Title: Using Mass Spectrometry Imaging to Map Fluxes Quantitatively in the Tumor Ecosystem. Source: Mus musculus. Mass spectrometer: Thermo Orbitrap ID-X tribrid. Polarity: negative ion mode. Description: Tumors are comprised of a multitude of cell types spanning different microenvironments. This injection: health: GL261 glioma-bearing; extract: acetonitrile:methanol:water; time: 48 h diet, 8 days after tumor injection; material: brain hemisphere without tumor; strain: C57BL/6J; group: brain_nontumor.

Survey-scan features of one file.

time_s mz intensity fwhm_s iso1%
429 158.925 2.6e4 8 -
431 292.924 2.2e5 11 -
431 140.012 1.8e5 8 2
431 237.989 4.1e4 8 -
433 78.959 1.9e6 21 0
433 426.023 1.8e5 10 6
433 194.944 3.4e4 11 -
437 196.895 1.0e5 15 -
439 115.003 1.1e5 6 5
439 134.017 1.0e5 8 1
440 133.014 2.9e6 7 4
442 179.056 3.9e5 11 4
442 94.981 2.1e5 17 -
442 103.040 1.8e5 7 -
442 115.004 1.5e5 7 3
442 277.033 1.2e5 9 4
442 321.063 6.9e4 9 6
442 254.914 3.6e4 17 -
442 94.980 3.6e4 27 -
442 174.957 3.1e4 17 -
444 259.023 3.1e4 9 6
444 116.929 3.1e4 9 -
446 135.030 2.7e4 13 -
448 445.054 7.5e4 10 8
450 78.959 4.9e5 25 -
450 174.041 3.0e4 8 -
452 194.906 5.1e4 16 -
454 76.970 8.8e4 27 -
459 103.040 2.4e5 17 -
459 565.047 1.6e5 12 13
459 89.024 1.1e5 19 3
459 116.928 5.4e4 25 -
465 362.050 5.7e5 10 10
465 194.906 5.0e4 8 -
465 384.033 4.0e4 12 10
467 94.981 3.3e5 25 -
467 154.947 4.5e4 21 -
469 76.970 9.0e4 6 -
469 149.009 6.4e4 6 4
471 118.999 6.7e4 10 3
471 172.958 5.8e4 17 -
471 93.001 3.4e4 23 -
475 91.022 1.7e5 67 2
475 259.023 1.5e5 19 5
475 275.089 6.1e4 10 10
475 88.988 3.3e4 10 -
477 94.981 3.8e5 27 -
477 103.040 2.8e5 23 -
477 76.970 9.4e4 14 -
477 116.928 4.8e4 23 -
477 194.906 4.1e4 14 -
477 255.233 3.4e4 50 -
477 235.954 2.9e4 39 -
479 505.989 8.1e4 10 9
483 96.960 3.0e4 6 -
485 88.988 8.3e4 10 3
485 184.985 3.6e4 8 4
487 103.040 2.5e5 33 -
487 116.928 5.0e4 12 -
487 173.009 3.3e4 8 8
489 303.083 3.5e5 10 10
489 285.073 1.2e5 10 8
489 96.960 6.8e4 13 -
490 88.988 2.3e5 8 2
490 91.022 1.6e5 10 -
490 174.956 6.4e4 41 11
490 184.986 5.5e4 8 -
490 78.958 3.1e4 17 -
490 262.953 2.6e4 12 -
492 94.981 2.4e5 10 -
494 156.946 5.0e5 6 -
494 89.024 1.0e5 44 -
494 401.051 5.5e4 8 9
496 174.957 1.0e6 6 1
496 96.960 4.3e5 13 -
498 194.928 1.4e5 10 -
500 272.924 1.7e5 11 -
500 350.914 2.6e4 11 -
502 156.946 1.1e6 8 1
502 78.959 7.3e5 10 0
502 86.975 6.6e4 11 1
502 191.019 3.7e4 8 -
502 196.939 3.4e4 15 -
504 174.957 1.5e6 8 1
504 78.959 7.6e5 10 0
504 350.920 4.2e5 95 2
504 526.886 7.4e4 15 4
506 76.970 4.8e4 37 -
508 78.959 7.3e5 15 -
508 191.019 2.0e5 8 5
514 191.020 8.5e5 8 6
515 91.022 1.2e5 8 -
515 111.009 4.5e4 14 4
519 78.959 5.1e5 12 -
519 116.928 3.6e4 35 -
519 207.015 3.3e4 12 7
523 103.040 1.9e5 10 -
523 91.022 1.3e5 16 -
527 221.030 3.6e4 12 6
527 526.887 3.3e4 15 -
529 91.022 1.4e5 14 -
529 78.958 9.5e4 19 -
531 78.959 5.3e5 31 -
533 196.939 4.0e4 10 -
533 94.980 3.0e4 17 -
535 156.944 1.0e5 10 -
535 103.039 3.5e4 15 -
537 94.981 1.6e5 13 -
539 76.970 4.6e4 29 -
541 103.040 2.1e5 25 -
541 462.067 3.4e4 10 13
541 230.530 2.8e4 12 15
541 93.001 2.7e4 17 2
543 94.981 1.8e5 17 -
543 91.022 1.4e5 19 -
545 103.040 2.1e5 10 -
548 89.024 8.9e4 13 -
548 194.906 4.3e4 11 -
550 93.001 2.9e4 13 -
554 103.040 2.3e5 37 -
554 274.882 7.5e4 23 -
556 156.946 6.8e5 10 1
558 91.022 1.5e5 21 -
558 89.024 9.1e4 10 -
558 78.958 5.9e4 12 -
560 78.959 3.9e5 8 -
560 94.981 1.7e5 14 -
562 78.959 4.2e5 23 -
562 93.001 3.2e4 23 -
569 78.959 3.9e5 10 -
571 91.022 1.5e5 21 -
575 194.906 3.0e4 14 -
579 76.970 4.8e4 19 -
581 78.959 3.8e5 21 -
581 94.981 1.8e5 37 -
583 103.040 2.4e5 25 -
583 89.024 9.8e4 29 3
583 116.928 8.6e4 8 -
585 174.957 8.9e5 18 -
585 76.970 4.5e4 29 -
589 94.981 1.7e5 10 -
589 93.001 3.3e4 16 -
591 94.981 1.8e5 10 -
591 320.062 3.7e4 12 9
597 94.981 1.8e5 16 -
597 89.024 9.7e4 8 -
605 174.957 8.1e5 16 -
605 156.946 5.7e5 14 -
605 78.959 3.3e5 8 -
606 94.981 1.7e5 10 -
608 78.959 3.3e5 6 -
608 93.001 3.2e4 22 -
610 94.981 1.8e5 33 -
610 91.022 1.6e5 45 -
612 103.040 2.4e5 18 -
614 76.970 4.4e4 19 -
614 103.039 2.7e4 18 -
616 156.944 6.9e4 25 -
618 91.021 2.7e4 20 -
624 78.959 3.3e5 14 -
628 78.959 3.4e5 37 -
628 116.928 5.5e4 8 -
630 91.022 1.6e5 27 2
630 93.001 3.3e4 25 -
632 174.957 8.4e5 12 1
636 103.040 2.5e5 27 -
638 78.959 3.2e5 8 -
638 526.885 3.5e4 127 -
644 116.928 5.5e4 10 -
644 194.906 4.1e4 8 -
645 91.022 1.6e5 16 2
645 78.958 4.8e4 10 -
645 76.970 4.4e4 18 -
647 174.957 8.1e5 10 -
647 191.020 2.8e4 124 -
655 174.957 7.6e5 26 1
655 196.939 5.9e4 119 -
659 78.959 2.9e5 8 -
663 78.959 3.1e5 28 -
663 76.970 4.4e4 24 -
667 91.021 3.0e4 10 -
669 94.981 1.9e5 37 -
669 91.022 1.7e5 14 -
671 156.946 5.1e5 14 -
671 103.040 2.6e5 26 -
671 234.924 1.0e5 236 -
673 91.022 1.7e5 16 -
675 94.981 1.8e5 14 -
677 76.970 4.4e4 14 -
679 78.959 2.9e5 16 -
679 94.981 1.8e5 35 -
679 89.024 9.8e4 14 -
685 94.980 1.7e5 8 -
685 103.039 4.5e4 6 -
685 94.980 3.2e4 8 -
687 89.024 9.3e4 10 -
689 174.957 7.4e5 24 1
689 196.939 6.1e4 45 -
697 78.959 3.0e5 12 -
697 91.022 1.7e5 31 -
700 156.946 5.4e5 51 1
700 103.040 2.8e5 43 -
700 89.024 1.0e5 16 3
700 93.001 3.9e4 61 -
704 78.959 3.1e5 37 -
704 91.022 1.7e5 12 -
706 116.928 8.1e4 8 -
708 174.957 7.5e5 12 -
710 103.040 2.7e5 18 -
710 91.022 1.8e5 10 -
710 89.024 1.0e5 14 -
714 94.981 1.7e5 8 -
714 91.021 3.2e4 8 -
714 94.980 3.1e4 8 -
726 103.040 2.7e5 8 -
726 89.024 9.9e4 12 -
730 103.040 2.8e5 12 -
732 103.040 2.7e5 6 -
732 91.022 1.8e5 10 -
736 196.939 6.5e4 53 1
738 103.040 2.8e5 12 -
738 91.022 1.9e5 12 2
738 94.981 1.9e5 26 -
742 78.959 2.7e5 18 -
742 76.970 4.5e4 33 -
746 156.944 5.8e4 14 -
748 91.022 1.9e5 12 -
748 91.021 3.0e4 12 -
759 94.981 1.6e5 10 -
759 116.928 3.8e4 8 -
761 93.001 4.1e4 74 -
765 156.946 4.6e5 16 -
765 89.024 9.9e4 33 -
767 103.040 2.8e5 33 -
767 91.022 1.8e5 27 -
767 76.970 3.9e4 20 -
769 372.902 3.7e4 219 -
773 196.939 7.9e4 20 -
775 78.959 2.6e5 21 -
785 91.022 1.7e5 33 -
785 89.024 8.9e4 29 -
785 144.975 6.2e4 8 -
785 166.957 5.1e4 8 -
785 76.970 3.5e4 16 -
787 100.986 1.5e5 8 -
787 116.928 3.7e4 12 -
789 78.959 1.6e5 17 -
789 196.939 1.4e5 16 1
789 188.939 9.7e4 10 -
789 122.967 7.3e4 8 -
791 162.960 1.3e5 8 -
795 400.868 9.4e4 16 3
795 258.913 3.9e4 27 -
796 166.957 4.0e5 8 2
796 188.939 2.9e5 12 2
796 228.932 2.7e5 16 2
796 162.960 2.2e5 12 1
796 122.968 2.1e5 10 1
796 144.975 2.0e5 16 2
796 334.896 1.2e5 16 2
796 294.904 1.2e5 16 2
796 268.925 9.2e4 16 2
796 164.978 5.6e4 10 3
798 100.986 3.1e5 18 1
802 174.957 2.5e5 14 -
802 78.959 1.7e5 10 -
804 103.040 2.5e5 16 -
806 94.981 1.7e5 25 2
806 76.970 3.9e4 16 -
806 244.906 2.9e4 10 -
808 156.946 2.4e5 14 -
808 116.959 1.3e5 6 -
808 160.949 1.3e5 6 -
808 204.913 4.2e4 8 -
810 94.981 1.7e5 6 2
810 182.931 7.6e4 12 2
810 212.913 7.3e4 8 1
810 220.887 5.0e4 8 2
810 138.941 2.6e4 12 -
812 103.040 2.8e5 30 -
812 116.929 4.2e4 8 -
812 76.970 4.0e4 10 -
812 93.001 3.6e4 16 -
812 236.861 3.1e4 8 7
814 160.949 3.8e5 6 2
814 91.022 1.9e5 30 2
814 198.905 6.3e4 8 2
816 116.960 3.8e5 16 1
816 94.981 1.7e5 14 10
818 212.913 1.1e5 20 1
818 236.861 8.8e4 12 2
818 116.958 6.0e4 10 8
818 91.021 3.0e4 6 -
820 72.970 5.8e4 18 -
820 93.001 3.5e4 8 -
828 174.957 4.9e5 26 -
828 93.001 4.0e4 10 -
830 156.946 3.3e5 22 1
832 156.944 5.2e4 18 5
832 94.980 2.7e4 12 -
836 94.981 1.4e5 10 -
836 78.958 4.4e4 14 -
838 78.959 2.2e5 28 -
840 94.981 1.7e5 26 -
842 174.957 6.2e5 62 1
842 156.946 4.1e5 28 1
842 103.040 2.9e5 28 -
842 76.970 3.5e4 22 -
842 234.936 3.0e4 131 -
852 89.024 1.0e5 46 -
852 93.001 4.0e4 32 -
854 78.959 2.1e5 34 -
854 196.939 6.4e4 78 -
854 216.925 4.0e4 131 -
860 89.024 9.7e4 10 -
860 116.928 3.4e4 8 -
864 94.981 1.5e5 12 -
866 103.040 2.9e5 18 -
866 94.981 1.5e5 10 -
874 94.981 1.6e5 18 -
876 94.980 2.8e4 18 -
880 93.001 4.3e4 24 -
884 91.022 1.8e5 10 3
884 94.981 1.5e5 8 -
884 350.920 8.7e4 121 -
886 103.040 2.9e5 20 -
886 78.959 2.1e5 60 -
890 94.993 2.8e4 18 -
894 156.944 5.3e4 16 -
894 91.021 3.4e4 14 -
900 174.957 5.7e5 24 -
900 103.040 3.0e5 24 -
900 94.981 1.6e5 22 -
900 89.024 1.0e5 54 -
900 94.993 2.9e4 28 -
914 91.022 1.6e5 14 -
916 93.001 4.3e4 10 -
918 103.040 2.7e5 12 -
920 91.022 2.0e5 40 2
920 94.981 1.6e5 30 -
922 76.970 3.2e4 32 -
924 103.039 3.5e4 8 -
927 103.040 2.8e5 8 -
929 94.993 2.9e4 18 -
931 103.040 3.0e5 12 -
931 89.024 1.0e5 10 -
935 156.946 3.7e5 14 1
935 76.970 3.2e4 14 -
941 94.981 1.6e5 18 -
941 93.001 4.2e4 8 -
943 116.928 5.2e4 8 -
945 91.022 1.9e5 14 -
949 78.959 1.7e5 8 -
953 76.970 3.2e4 16 -
